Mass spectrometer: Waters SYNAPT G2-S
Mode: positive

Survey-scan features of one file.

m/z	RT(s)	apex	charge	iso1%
589.518	1004	1.1e5	1	39
926.817	1004	2.4e4	1	64
327.289	1004	2.3e4	1	23
888.801	1007	2.1e5	1	56
893.756	1007	6.9e4	1	56
909.731	1007	6.3e4	1	58
617.623	1007	2.6e4	-	-
535.506	1007	1.4e4	-	-
551.503	1010	3.2e6	1	34
850.785	1010	2.6e6	1	53
577.518	1010	2.1e6	1	32
824.769	1010	2.0e6	1	50
902.816	1010	1.6e6	1	56
603.534	1010	1.3e6	1	33
855.741	1010	6.8e5	1	48
829.725	1010	5.7e5	1	46
871.714	1010	5.0e5	1	48
845.699	1010	4.4e5	1	47
907.771	1010	3.3e5	1	53
923.746	1010	3.0e5	1	53
959.824	1010	5.0e4	1	62
653.570	1010	3.3e4	-	-
919.832	1010	2.7e4	-	-
914.816	1010	2.6e4	1	64
265.252	1010	2.1e4	-	-
1061.891	1010	1.5e4	1	65
876.801	1013	1.9e6	1	52
881.756	1013	5.0e5	1	50
897.730	1013	4.1e5	1	53
591.606	1013	3.2e4	-	-
341.304	1013	2.6e4	1	23
629.549	1013	1.8e4	1	45
864.801	1017	8.7e5	1	53
838.784	1017	8.6e5	1	50
565.518	1017	8.0e5	1	32
843.740	1017	3.1e5	1	48
869.756	1017	3.0e5	1	54
591.534	1017	2.6e5	1	35
885.729	1017	2.5e5	1	51
859.713	1017	2.4e5	1	44
928.832	1017	5.6e4	1	64
949.760	1017	1.8e4	-	-
933.787	1017	1.8e4	-	-
890.817	1020	3.4e5	1	54
369.351	1020	1.8e5	1	25
895.771	1020	1.1e5	1	62
911.746	1020	1.0e5	1	56
916.832	1020	7.0e4	1	60
617.550	1020	3.1e4	1	39
589.554	1020	2.5e4	-	-
937.761	1020	2.2e4	-	-
537.523	1020	1.8e4	1	41
563.540	1023	5.3e4	1	41
681.601	1023	1.8e4	-	-
942.848	1023	1.4e4	-	-
579.534	1026	1.2e6	1	29
878.817	1026	1.1e6	1	52
852.801	1026	9.0e5	1	52
904.831	1026	6.6e5	1	55
605.549	1026	5.6e5	1	32
883.771	1026	3.7e5	1	54
857.755	1026	3.3e5	1	48
899.746	1026	3.0e5	1	53
873.730	1026	2.4e5	1	51
909.787	1026	2.0e5	1	53
925.761	1026	1.8e5	1	54
631.565	1026	6.4e4	1	42
551.539	1026	1.7e4	-	-
930.848	1029	1.0e5	1	58
935.802	1029	3.5e4	1	66
951.778	1029	3.5e4	1	57
956.864	1029	2.7e4	1	65
577.555	1029	1.8e4	1	45
866.815	1033	2.2e5	1	51
593.549	1033	1.2e5	1	36
871.771	1033	1.0e5	1	61
887.744	1033	8.4e4	1	55
892.832	1036	2.5e5	1	52
918.848	1036	1.3e5	1	59
897.786	1036	1.1e5	1	66
913.761	1036	9.8e4	1	57
923.802	1036	5.1e4	1	60
939.777	1036	5.0e4	1	61
619.566	1036	4.6e4	1	42
565.555	1036	4.5e4	1	40
944.863	1036	2.9e4	-	-
617.585	1036	1.7e4	-	-
591.570	1039	5.5e4	1	38
880.832	1042	4.6e5	1	51
906.848	1042	4.2e5	1	53
607.565	1042	2.7e5	1	38
885.786	1042	1.9e5	1	56
901.761	1042	1.7e5	1	52
911.802	1042	1.6e5	1	54
927.778	1042	1.4e5	1	55
633.580	1042	1.1e5	1	39
659.597	1042	2.9e4	1	43
579.570	1042	1.9e4	-	-
932.863	1046	2.4e5	1	56
937.818	1046	8.9e4	1	58
953.793	1046	8.8e4	1	61
958.878	1046	5.7e4	1	62
979.808	1046	2.2e4	1	64
963.834	1046	2.1e4	1	64
984.894	1046	1.4e4	-	-
920.863	1049	3.7e5	1	57
894.848	1049	1.7e5	1	54
925.818	1049	1.5e5	1	58
941.792	1049	1.4e5	1	55
899.800	1049	8.0e4	-	-
621.580	1049	7.7e4	1	38
915.778	1049	7.3e4	-	-
647.596	1049	5.1e4	1	41
946.880	1052	1.8e5	1	58
675.629	1052	1.2e5	1	43
967.809	1052	7.6e4	1	62
951.834	1052	7.1e4	1	65
593.586	1052	3.3e4	1	44
972.895	1052	2.9e4	1	62
619.601	1052	2.1e4	1	47
993.824	1052	1.4e4	-	-
908.864	1055	4.6e5	1	55
607.565	1055	1.9e5	1	38
913.818	1055	1.8e5	1	57
929.792	1055	1.6e5	1	56
635.596	1055	1.5e5	1	40
687.628	1055	2.4e4	1	51
934.879	1058	7.7e5	1	57
960.894	1058	3.1e5	1	59
939.834	1058	2.5e5	1	58
955.809	1058	2.4e5	1	54
661.612	1058	1.7e5	1	43
981.825	1058	1.0e5	1	60
965.850	1058	9.8e4	1	64
986.911	1058	5.7e4	1	65
991.866	1058	2.0e4	-	-
1007.840	1058	2.0e4	-	-
425.399	1058	1.9e4	-	-
922.880	1061	3.0e5	1	57
649.612	1061	2.0e5	1	39
927.833	1061	1.2e5	1	58
943.809	1061	1.1e5	1	57
690.647	1061	8.2e4	-	-
948.895	1065	5.4e5	1	59
677.643	1065	2.8e5	-	-
953.850	1065	1.9e5	1	57
969.825	1065	1.8e5	1	58
974.911	1065	1.7e5	1	64
979.867	1065	6.6e4	1	61
995.841	1065	6.4e4	1	67
1000.926	1065	2.5e4	-	-
439.414	1065	1.4e4	-	-
703.658	1068	8.8e4	1	47
663.628	1071	5.4e5	1	39
962.910	1071	5.3e5	1	62
936.894	1071	4.8e5	1	57
689.644	1071	2.0e5	-	-
983.840	1071	2.0e5	1	55
988.926	1071	2.0e5	1	63
967.866	1071	1.9e5	1	59
941.850	1071	1.7e5	1	62
957.825	1071	1.7e5	1	57
1009.856	1071	6.6e4	-	-
993.879	1071	6.2e4	1	69
1014.941	1071	3.9e4	-	-
715.659	1071	2.0e4	-	-
950.909	1075	3.4e5	1	59
678.647	1075	1.2e5	1	22
971.839	1075	1.2e5	1	59
955.865	1075	1.1e5	1	62
976.925	1078	2.9e5	1	60
997.855	1078	9.9e4	1	66
981.881	1078	9.8e4	1	65
1002.941	1078	9.3e4	1	66
1068.988	1081	2.7e4	-	-
743.690	1081	1.6e4	-	-
691.659	1084	3.0e5	1	40
990.942	1084	2.6e5	1	63
964.926	1084	2.3e5	1	60
1016.958	1084	1.0e5	1	67
717.674	1084	9.5e4	1	44
985.854	1084	9.1e4	1	59
1011.871	1084	8.9e4	1	64
995.896	1084	8.8e4	1	64
969.880	1084	8.5e4	1	65
1037.887	1084	4.0e4	-	-
1042.972	1084	3.6e4	1	70
1021.912	1084	3.5e4	-	-
978.940	1087	1.2e5	1	64
705.675	1087	1.1e5	1	46
999.870	1087	5.2e4	1	65
983.895	1087	4.9e4	1	67
731.690	1087	3.4e4	1	50
1004.956	1090	9.8e4	1	67
1030.972	1090	4.5e4	1	70
1025.886	1090	4.1e4	-	-
1009.912	1090	3.7e4	-	-
733.705	1090	3.0e4	1	45
759.722	1090	2.3e4	1	52
745.705	1093	4.4e4	1	49
1071.004	1093	3.5e4	-	-
771.721	1093	2.4e4	1	55
719.689	1096	9.0e4	1	47
992.956	1096	8.7e4	1	64
1018.973	1096	8.3e4	1	68
1044.989	1096	6.4e4	-	-
997.910	1096	3.6e4	1	63
1039.902	1096	3.4e4	-	-
1013.882	1096	3.4e4	1	68
773.736	1096	3.3e4	1	52
1023.927	1096	3.3e4	1	67
1065.917	1096	2.6e4	-	-
799.751	1096	1.5e4	-	-
1032.987	1100	4.7e4	-	-
1006.967	1100	3.8e4	1	74
1053.916	1100	2.0e4	-	-
1037.942	1100	2.0e4	-	-
1011.923	1100	1.8e4	-	-
1027.897	1100	1.8e4	-	-
1047.003	1107	4.4e4	-	-
1020.984	1107	3.2e4	-	-
1073.018	1107	3.2e4	-	-
747.719	1107	2.6e4	-	-
1067.930	1107	2.2e4	-	-
1051.957	1107	1.9e4	-	-
1041.913	1107	1.6e4	-	-
1025.941	1107	1.6e4	1	69
775.750	1107	1.6e4	-	-
801.766	1107	1.4e4	-	-
919.834	1110	2.7e4	-	-
1061.019	1110	2.6e4	-	-
1035.000	1113	2.0e4	-	-
1075.033	1116	2.5e4	-	-
1049.015	1116	1.7e4	-	-
1063.033	1122	1.8e4	-	-
134.978	1133	1.3e4	-	-
311.164	1136	1.8e4	-	-
679.511	1139	2.0e4	1	42
701.493	1142	2.4e4	1	46
355.070	1145	3.7e4	1	31
228.105	1145	2.6e4	1	16
429.089	1145	2.3e4	1	39
281.051	1145	1.6e4	-	-
195.036	1148	1.8e5	-	-
237.083	1148	3.9e4	-	-
116.968	1151	3.1e4	-	-
441.297	1154	4.9e4	1	28
332.331	1154	4.8e4	1	25
360.362	1154	2.4e4	1	27
413.266	1157	7.9e4	1	24
429.239	1162	3.7e4	1	25
457.272	1162	2.7e4	1	27
168.149	1174	2.3e4	-	-
